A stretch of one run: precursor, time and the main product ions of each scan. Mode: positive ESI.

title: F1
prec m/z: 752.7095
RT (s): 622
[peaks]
254.825 (20%) / 374.732 (25%) / 427.739 (19%) /
430.698 (81%) / 432.694 (100%) / 434.691 (19%) /
482.732 (21%) / 483.697 (17%) / 485.696 (34%) /
486.658 (25%) / 488.659 (48%) / 490.651 (23%) /
492.651 (20%) / 538.699 (27%)

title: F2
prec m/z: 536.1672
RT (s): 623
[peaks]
113.022 (14%) / 138.907 (17%) / 147.063 (12%) /
225.041 (22%) / 281.053 (40%) / 282.276 (47%) /
299.063 (100%) / 300.068 (22%) / 301.063 (27%) /
328.712 (13%) / 344.979 (22%) / 345.978 (15%) /
415.039 (22%) / 416.034 (15%)

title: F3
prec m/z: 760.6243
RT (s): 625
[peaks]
80.950 (21%) / 254.827 (24%) / 256.821 (28%) /
258.822 (22%) / 370.744 (29%) / 430.698 (41%) /
432.696 (20%) / 488.662 (51%) / 490.655 (78%) /
492.651 (73%) / 494.657 (21%) / 546.616 (49%) /
548.615 (100%) / 550.608 (39%)

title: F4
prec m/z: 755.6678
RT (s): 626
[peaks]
254.825 (26%) / 314.783 (24%) / 370.738 (28%) /
374.735 (25%) / 428.697 (27%) / 430.694 (63%) /
432.693 (98%) / 434.690 (54%) / 485.691 (38%) /
486.658 (42%) / 486.727 (23%) / 488.653 (87%) /
490.653 (100%) / 492.657 (42%)

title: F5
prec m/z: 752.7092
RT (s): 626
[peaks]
258.815 (29%) / 372.739 (24%) / 374.733 (58%) /
376.735 (22%) / 428.700 (32%) / 429.737 (12%) /
430.698 (68%) / 432.696 (100%) / 434.691 (23%) /
436.692 (13%) / 483.704 (18%) / 486.656 (17%) /
487.696 (17%) / 488.651 (64%)

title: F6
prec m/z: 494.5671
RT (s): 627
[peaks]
188.893 (6%) / 198.190 (6%) / 198.851 (6%) /
242.283 (9%) / 243.286 (7%) / 280.821 (7%) /
324.942 (6%) / 359.159 (6%) / 375.156 (6%) /
387.718 (6%) / 459.808 (6%) / 465.430 (6%) /
465.748 (8%) / 494.567 (100%)

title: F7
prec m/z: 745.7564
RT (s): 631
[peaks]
254.824 (35%) / 256.818 (41%) / 314.774 (61%) /
316.777 (40%) / 367.782 (48%) / 369.779 (85%) /
370.742 (75%) / 371.776 (50%) / 372.740 (100%) /
374.735 (61%) / 423.737 (47%) / 425.743 (52%) /
427.745 (56%) / 430.696 (64%)

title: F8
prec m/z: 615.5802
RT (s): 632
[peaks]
96.917 (13%) / 246.986 (14%) / 272.788 (13%) /
293.162 (13%) / 295.116 (13%) / 295.143 (12%) /
327.236 (13%) / 337.013 (14%) / 425.207 (14%) /
488.955 (12%) / 521.222 (18%) / 561.521 (13%) /
613.417 (13%) / 615.577 (100%)

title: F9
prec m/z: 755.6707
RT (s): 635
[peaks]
254.825 (37%) / 256.820 (19%) / 372.733 (24%) /
428.700 (22%) / 430.693 (36%) / 432.693 (80%) /
434.689 (36%) / 486.658 (67%) / 487.690 (21%) /
488.655 (100%) / 490.653 (90%) / 492.653 (24%) /
544.625 (22%) / 546.617 (34%)

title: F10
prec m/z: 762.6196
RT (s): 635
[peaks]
175.132 (33%) / 371.114 (32%) / 490.656 (45%) /
546.612 (43%) / 547.645 (30%) / 548.611 (100%) /
550.609 (84%) / 552.608 (41%) / 587.544 (29%) /
588.565 (25%) / 602.574 (27%) / 604.577 (41%) /
606.571 (48%) / 608.575 (24%)

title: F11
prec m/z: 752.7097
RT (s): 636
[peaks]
370.737 (18%) / 372.739 (30%) / 374.735 (49%) /
425.742 (18%) / 428.693 (31%) / 429.737 (27%) /
430.696 (100%) / 431.728 (22%) / 432.695 (93%) /
434.690 (71%) / 485.705 (20%) / 486.658 (31%) /
488.653 (56%) / 490.653 (42%)

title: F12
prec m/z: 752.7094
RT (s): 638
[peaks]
254.822 (31%) / 256.820 (16%) / 370.740 (17%) /
372.738 (16%) / 374.737 (25%) / 376.731 (20%) /
428.698 (25%) / 430.697 (100%) / 432.693 (75%) /
434.688 (31%) / 483.704 (18%) / 485.698 (19%) /
486.662 (30%) / 488.656 (67%)

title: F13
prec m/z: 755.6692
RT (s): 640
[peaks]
196.866 (37%) / 254.824 (31%) / 256.825 (38%) /
314.791 (27%) / 372.742 (50%) / 374.733 (34%) /
430.697 (87%) / 432.695 (64%) / 434.696 (67%) /
486.659 (49%) / 487.686 (27%) / 488.655 (100%) /
490.656 (81%) / 544.614 (27%)

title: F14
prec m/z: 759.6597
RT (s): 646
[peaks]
256.823 (30%) / 258.815 (29%) / 372.735 (28%) /
374.735 (37%) / 428.701 (30%) / 430.695 (58%) /
432.689 (32%) / 434.691 (32%) / 436.686 (35%) /
488.653 (64%) / 490.653 (100%) / 544.613 (31%) /
546.615 (59%) / 548.610 (27%)

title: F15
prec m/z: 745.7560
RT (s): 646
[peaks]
314.777 (45%) / 369.784 (68%) / 370.740 (26%) /
371.770 (25%) / 372.735 (100%) / 374.737 (33%) /
422.789 (45%) / 423.738 (31%) / 425.740 (70%) /
427.742 (31%) / 428.696 (46%) / 430.692 (32%) /
480.745 (51%) / 742.538 (25%)

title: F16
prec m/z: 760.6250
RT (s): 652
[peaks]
312.787 (23%) / 314.781 (27%) / 372.739 (32%) /
374.739 (23%) / 430.701 (55%) / 432.696 (42%) /
434.690 (39%) / 436.680 (22%) / 488.656 (90%) /
490.651 (93%) / 544.617 (30%) / 546.615 (57%) /
548.614 (100%) / 550.609 (29%)

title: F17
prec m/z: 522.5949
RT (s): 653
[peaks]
111.008 (11%) / 138.910 (10%) / 232.067 (10%) /
256.269 (9%) / 258.127 (8%) / 283.291 (11%) /
283.844 (10%) / 298.345 (13%) / 311.174 (12%) /
345.119 (8%) / 394.432 (8%) / 463.164 (8%) /
473.562 (9%) / 522.599 (100%)

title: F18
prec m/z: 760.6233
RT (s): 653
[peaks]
254.822 (27%) / 256.819 (26%) / 312.778 (25%) /
374.733 (28%) / 430.693 (57%) / 432.693 (54%) /
434.691 (33%) / 488.654 (52%) / 490.652 (100%) /
544.620 (29%) / 545.649 (24%) / 546.615 (29%) /
548.610 (88%) / 550.612 (63%)

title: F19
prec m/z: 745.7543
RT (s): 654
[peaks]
254.822 (32%) / 367.783 (65%) / 369.782 (76%) /
370.739 (60%) / 371.774 (44%) / 372.736 (100%) /
374.736 (50%) / 423.742 (46%) / 424.781 (38%) /
425.741 (45%) / 427.740 (49%) / 428.700 (50%) /
430.695 (49%) / 480.744 (31%)

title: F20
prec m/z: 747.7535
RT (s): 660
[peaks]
254.824 (27%) / 256.829 (25%) / 314.780 (38%) /
318.769 (25%) / 370.742 (68%) / 372.738 (98%) /
374.735 (49%) / 424.786 (30%) / 425.746 (52%) /
427.738 (71%) / 428.700 (60%) / 430.695 (100%) /
480.743 (31%) / 481.701 (25%)

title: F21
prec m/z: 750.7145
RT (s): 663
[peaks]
196.863 (16%) / 254.824 (35%) / 370.740 (24%) /
372.738 (53%) / 374.737 (39%) / 376.731 (38%) /
425.737 (17%) / 427.742 (34%) / 428.698 (47%) /
430.696 (100%) / 432.693 (99%) / 483.700 (22%) /
486.657 (30%) / 488.659 (22%)

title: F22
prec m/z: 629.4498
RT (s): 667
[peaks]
111.117 (3%) / 117.070 (3%) / 125.057 (3%) /
277.158 (3%) / 327.223 (7%) / 328.226 (3%) /
343.348 (4%) / 346.160 (3%) / 347.195 (100%) /
347.300 (3%) / 348.197 (31%) / 349.205 (6%) /
510.276 (4%) / 629.446 (11%)

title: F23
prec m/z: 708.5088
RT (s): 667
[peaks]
314.781 (14%) / 329.219 (12%) / 439.208 (23%) /
495.266 (68%) / 496.267 (25%) / 551.327 (100%) /
552.334 (46%) / 607.392 (84%) / 608.394 (53%) /
609.390 (13%) / 611.413 (12%) / 663.448 (85%) /
664.463 (26%) / 705.474 (15%)

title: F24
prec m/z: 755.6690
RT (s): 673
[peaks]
256.822 (23%) / 370.735 (24%) / 372.736 (31%) /
374.739 (34%) / 429.737 (27%) / 430.694 (58%) /
432.695 (77%) / 434.692 (74%) / 436.688 (30%) /
486.658 (51%) / 488.655 (100%) / 490.653 (67%) /
492.651 (67%) / 546.616 (27%)

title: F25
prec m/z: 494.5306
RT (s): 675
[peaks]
82.944 (12%) / 88.074 (14%) / 101.068 (12%) /
115.074 (11%) / 123.086 (12%) / 147.014 (12%) /
164.108 (11%) / 167.036 (12%) / 242.245 (26%) /
250.979 (14%) / 270.277 (19%) / 352.253 (14%) /
363.170 (11%) / 494.527 (100%)

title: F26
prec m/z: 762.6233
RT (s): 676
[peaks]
254.825 (35%) / 372.745 (55%) / 376.728 (29%) /
430.698 (58%) / 432.692 (50%) / 434.702 (32%) /
486.655 (30%) / 488.656 (77%) / 490.652 (56%) /
492.652 (63%) / 546.618 (47%) / 548.611 (100%) /
550.610 (40%) / 606.571 (24%)

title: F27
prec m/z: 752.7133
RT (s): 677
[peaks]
258.821 (35%) / 370.743 (34%) / 372.747 (24%) /
374.739 (35%) / 376.738 (27%) / 428.704 (24%) /
430.697 (94%) / 432.697 (100%) / 434.692 (34%) /
485.704 (25%) / 486.659 (44%) / 487.698 (30%) /
488.655 (68%) / 490.655 (33%)

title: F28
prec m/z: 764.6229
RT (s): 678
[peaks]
430.700 (21%) / 486.663 (28%) / 488.653 (41%) /
490.658 (40%) / 492.652 (23%) / 546.615 (54%) /
547.657 (21%) / 548.611 (100%) / 550.612 (88%) /
552.608 (53%) / 602.580 (25%) / 604.575 (54%) /
606.569 (88%) / 608.577 (52%)

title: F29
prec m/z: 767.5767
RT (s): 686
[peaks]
254.828 (30%) / 370.741 (22%) / 488.655 (52%) /
501.683 (21%) / 546.619 (35%) / 548.613 (84%) /
550.611 (64%) / 552.608 (67%) / 604.573 (59%) /
606.574 (100%) / 608.568 (80%) / 610.568 (29%) /
662.531 (38%) / 664.523 (35%)

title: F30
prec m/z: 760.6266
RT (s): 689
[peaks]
196.866 (23%) / 372.742 (39%) / 430.697 (55%) /
432.699 (42%) / 434.692 (33%) / 486.661 (44%) /
488.657 (57%) / 490.655 (100%) / 492.652 (62%) /
544.616 (40%) / 546.614 (63%) / 548.614 (91%) /
550.618 (30%) / 552.606 (33%)

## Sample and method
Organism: Porites
MS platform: maXis
Study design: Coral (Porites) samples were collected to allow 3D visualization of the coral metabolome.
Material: coral tissue
Title: 3D Coral Metabolomics
Keywords: coral
Repository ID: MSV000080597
